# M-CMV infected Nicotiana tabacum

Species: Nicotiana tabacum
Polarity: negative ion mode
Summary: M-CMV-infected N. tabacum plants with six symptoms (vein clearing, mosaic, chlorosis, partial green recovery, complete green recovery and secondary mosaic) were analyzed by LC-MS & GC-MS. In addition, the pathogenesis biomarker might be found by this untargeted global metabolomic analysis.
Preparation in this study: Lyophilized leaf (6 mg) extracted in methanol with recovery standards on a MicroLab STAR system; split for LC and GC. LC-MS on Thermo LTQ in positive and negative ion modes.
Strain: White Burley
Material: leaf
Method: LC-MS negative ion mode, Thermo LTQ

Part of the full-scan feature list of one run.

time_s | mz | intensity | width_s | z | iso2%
244 | 304.2 | 7.4e2 | 4 | - | -
244 | 967.4 | 7.2e2 | 5 | - | -
244 | 842.9 | 6.2e2 | 5 | - | -
244 | 298.3 | 5.4e2 | 6 | - | -
245 | 220.3 | 1.4e3 | 5 | - | -
245 | 303.3 | 1.1e3 | 2 | - | -
245 | 769.4 | 9.2e2 | 5 | 1 | -
245 | 351.2 | 5.8e2 | 9 | - | -
245 | 428.2 | 5.1e2 | 4 | - | -
245 | 111.2 | 2.3e3 | 5 | - | -
245 | 272.5 | 1.4e3 | 6 | - | -
245 | 759.5 | 1.1e3 | 4 | - | -
245 | 870.1 | 6.9e2 | 6 | - | -
245 | 766.5 | 6.2e2 | 2 | - | -
245 | 409.3 | 5.5e2 | 3 | - | -
245 | 331.2 | 5.4e2 | 8 | - | -
245 | 338.6 | 5.1e2 | 4 | - | -
246 | 555.4 | 7.9e2 | 4 | - | -
246 | 471.4 | 6.6e2 | 5 | - | -
246 | 574.3 | 5.2e2 | 4 | - | -
246 | 665.2 | 7.9e2 | 6 | 1 | -
246 | 459.3 | 5.5e2 | 8 | - | -
246 | 623.6 | 5.2e2 | 4 | - | -
247 | 941.2 | 1.4e3 | 4 | - | -
247 | 425.2 | 7.8e2 | 4 | - | -
247 | 375.3 | 7.7e2 | 4 | - | -
247 | 713.4 | 7.6e2 | 3 | 1 | -
247 | 507.4 | 5.7e2 | 3 | - | -
247 | 521.2 | 1.1e3 | 3 | - | -
247 | 561.4 | 7.9e2 | 3 | - | -
247 | 369.3 | 7.6e2 | 5 | - | -
247 | 397.2 | 7.1e2 | 4 | - | -
247 | 448.5 | 7.1e2 | 4 | - | -
247 | 429.2 | 5.5e2 | 10 | - | -
248 | 347.3 | 8.6e2 | 6 | - | -
248 | 312.5 | 8.1e2 | 9 | - | -
248 | 370.3 | 6.9e2 | 5 | - | -
248 | 678.5 | 6.9e2 | 3 | - | -
248 | 635.6 | 6.0e2 | 8 | - | -
248 | 527.2 | 5.5e2 | 7 | - | -
248 | 586.7 | 5.3e2 | 3 | - | -
248 | 723.5 | 5.2e2 | 2 | - | -
248 | 389.0 | 1.5e3 | 3 | - | -
248 | 447.4 | 1.5e3 | 3 | - | -
248 | 311.1 | 1.1e3 | 4 | - | -
248 | 739.0 | 8.1e2 | 8 | - | -
248 | 685.4 | 5.7e2 | 3 | - | -
248 | 832.5 | 5.5e2 | 7 | - | -
248 | 516.4 | 5.4e2 | 4 | - | -
249 | 402.2 | 3.0e3 | 3 | - | -
249 | 835.3 | 2.0e3 | 3 | 1 | -
249 | 871.3 | 1.2e3 | 1 | - | -
249 | 367.3 | 1.0e3 | 3 | - | -
249 | 616.7 | 9.4e2 | 2 | - | -
249 | 733.3 | 8.9e2 | 2 | - | -
249 | 602.5 | 8.8e2 | 3 | 1 | -
249 | 413.0 | 8.3e2 | 4 | - | -
249 | 865.3 | 8.3e2 | 4 | - | -
249 | 346.3 | 6.6e2 | 5 | - | -
249 | 408.6 | 6.3e2 | 7 | - | -
249 | 454.4 | 5.8e2 | 14 | - | -
249 | 704.1 | 5.2e2 | 3 | - | -
249 | 252.2 | 5.2e2 | 5 | - | -
249 | 909.5 | 5.1e2 | 6 | - | -
249 | 317.2 | 3.4e3 | 2 | - | -
249 | 203.2 | 3.1e3 | 3 | - | -
249 | 612.5 | 2.3e3 | 3 | 1 | -
249 | 849.4 | 2.3e3 | 2 | 1 | -
249 | 535.4 | 2.0e3 | 4 | - | -
249 | 316.2 | 1.8e3 | 2 | - | -
249 | 844.4 | 1.3e3 | 4 | - | -
249 | 453.3 | 1.2e3 | 4 | - | -
249 | 926.6 | 1.1e3 | 3 | - | -
249 | 842.6 | 8.9e2 | 3 | - | -
250 | 410.4 | 1.0e3 | 4 | - | -
250 | 297.4 | 2.8e3 | 2 | - | -
250 | 154.2 | 2.5e3 | 4 | - | -
250 | 654.8 | 2.3e3 | 1 | 1 | -
250 | 350.3 | 1.1e3 | 2 | - | -
250 | 390.2 | 8.4e2 | 8 | - | -
250 | 533.3 | 7.8e2 | 11 | - | -
250 | 314.3 | 6.3e2 | 5 | - | -
250 | 443.3 | 6.3e2 | 8 | - | -
250 | 294.3 | 6.2e2 | 2 | - | -
250 | 523.0 | 5.2e2 | 2 | - | -
251 | 296.5 | 1.8e3 | 2 | - | -
251 | 295.4 | 1.1e3 | 3 | - | -
251 | 493.4 | 1.0e3 | 5 | - | -
251 | 266.7 | 6.5e2 | 2 | - | -
251 | 883.2 | 5.6e2 | 7 | - | -
251 | 965.6 | 5.3e2 | 6 | - | -
251 | 446.4 | 5.3e2 | 3 | - | -
251 | 869.4 | 5.3e2 | 6 | - | -
251 | 665.6 | 5.2e2 | 2 | - | -
251 | 543.2 | 1.3e3 | 2 | - | -
251 | 837.3 | 1.2e3 | 4 | - | -
251 | 489.3 | 1.0e3 | 3 | - | -
251 | 469.4 | 9.6e2 | 4 | - | -
251 | 488.3 | 8.9e2 | 2 | - | -
251 | 313.2 | 8.1e2 | 15 | - | -
